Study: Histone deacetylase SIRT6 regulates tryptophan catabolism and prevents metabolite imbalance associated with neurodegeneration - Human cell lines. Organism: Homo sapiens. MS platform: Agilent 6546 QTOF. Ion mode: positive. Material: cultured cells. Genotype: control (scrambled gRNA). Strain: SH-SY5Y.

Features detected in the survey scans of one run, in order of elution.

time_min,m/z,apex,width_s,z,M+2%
6.65,988.419,3.9e4,5,1,-
6.65,830.587,3.8e4,6,3,-
6.65,712.649,2.7e4,6,-,-
6.65,409.574,2.4e4,5,-,-
6.65,141.091,2.3e4,5,-,-
6.65,237.071,2.2e4,5,-,-
6.65,432.024,2.0e4,19,-,-
6.65,277.118,1.9e4,6,-,-
6.65,234.115,1.8e4,5,-,-
6.65,830.420,1.7e4,5,-,-
6.65,281.504,1.5e4,5,-,-
6.65,996.904,1.5e4,5,-,-
6.65,712.792,1.4e4,5,-,-
6.65,623.442,1.3e4,5,-,-
6.65,623.317,1.3e4,5,-,-
6.68,258.662,7.6e4,6,2,-
6.68,248.095,6.8e4,6,1,17
6.68,321.130,4.6e4,5,-,-
6.68,158.117,3.7e4,6,-,-
6.68,434.572,2.1e4,33,2,-
6.68,433.207,1.6e4,8,-,-
6.68,84.081,1.3e4,366,-,-
6.70,327.134,5.3e4,6,-,-
6.70,236.032,4.2e4,6,-,-
6.70,261.130,4.2e4,20,1,-
6.70,396.158,3.9e4,6,-,-
6.70,383.228,3.1e4,8,-,-
6.70,331.129,3.0e4,8,-,-
6.70,136.025,2.0e4,5,-,-
6.70,795.438,1.8e4,8,-,-
6.72,901.388,1.1e5,5,1,-
6.72,923.369,8.9e4,5,1,-
6.72,150.058,7.8e4,8,-,-
6.72,830.126,5.1e4,6,1,-
6.72,104.053,4.2e4,6,-,-
6.72,351.189,4.0e4,5,-,-
6.72,405.569,4.0e4,18,2,-
6.72,145.049,2.6e4,25,-,-
6.72,490.760,2.3e4,5,-,-
6.72,398.223,2.0e4,8,2,-
6.72,393.585,2.0e4,6,-,-
6.72,751.974,1.7e4,5,-,-
6.72,552.230,1.5e4,5,-,-
6.72,461.028,1.3e4,34,-,-
6.74,708.367,6.8e4,6,-,-
6.74,826.259,6.7e4,6,-,-
6.74,708.510,6.5e4,6,-,-
6.74,826.093,5.0e4,6,3,-
6.74,708.653,4.9e4,6,-,-
6.74,708.223,4.5e4,6,-,-
6.74,826.594,4.2e4,6,-,-
6.74,279.686,4.1e4,6,-,-
6.74,412.558,3.7e4,6,2,-
6.74,420.544,3.7e4,6,-,-
6.74,185.078,3.3e4,5,-,-
6.74,415.218,3.3e4,6,-,-
6.74,708.796,3.0e4,6,-,-
6.74,708.080,2.5e4,5,-,-
6.74,470.739,2.4e4,8,2,-
6.74,825.925,2.1e4,5,1,-
6.74,708.939,2.0e4,5,-,-
6.74,619.946,1.6e4,5,-,-
6.74,404.571,1.6e4,6,-,-
6.74,704.075,1.5e4,5,-,-
6.74,991.510,1.4e4,5,-,-
6.74,619.821,1.4e4,5,-,-
6.74,703.931,1.3e4,5,-,-
6.76,421.174,7.9e4,6,-,-
6.76,286.175,6.1e4,6,-,-
6.76,353.116,5.3e4,5,-,-
6.76,225.109,4.4e4,18,1,-
6.76,165.138,3.2e4,5,-,-
6.76,379.193,1.8e4,8,-,-
6.76,201.109,1.7e4,10,-,-
6.76,991.309,1.7e4,5,-,-
6.78,322.175,4.1e4,5,-,-
6.80,733.084,7.9e4,6,-,-
6.80,855.096,6.9e4,6,3,-
6.80,733.227,6.9e4,6,-,-
6.80,958.946,6.7e4,5,3,-
6.80,733.370,6.1e4,6,-,-
6.80,732.941,5.6e4,6,-,-
6.80,854.929,5.5e4,6,3,-
6.80,822.242,5.5e4,5,-,-
6.80,828.819,5.3e4,5,-,-
6.80,822.098,5.2e4,5,-,-
6.80,789.919,4.8e4,6,-,-
6.80,822.384,4.6e4,5,-,-
6.80,447.237,4.3e4,5,-,-
6.80,958.779,4.3e4,5,3,-
6.80,733.513,3.8e4,6,-,-
6.80,357.212,3.3e4,6,-,-
6.80,821.956,3.3e4,5,-,-
6.80,822.528,3.1e4,5,-,-
6.80,962.942,2.6e4,5,-,-
6.80,732.797,2.5e4,6,-,-
6.80,713.500,2.3e4,5,-,-
6.80,285.167,2.3e4,6,-,-
6.80,733.657,2.3e4,6,-,-
6.80,299.125,2.2e4,6,-,-
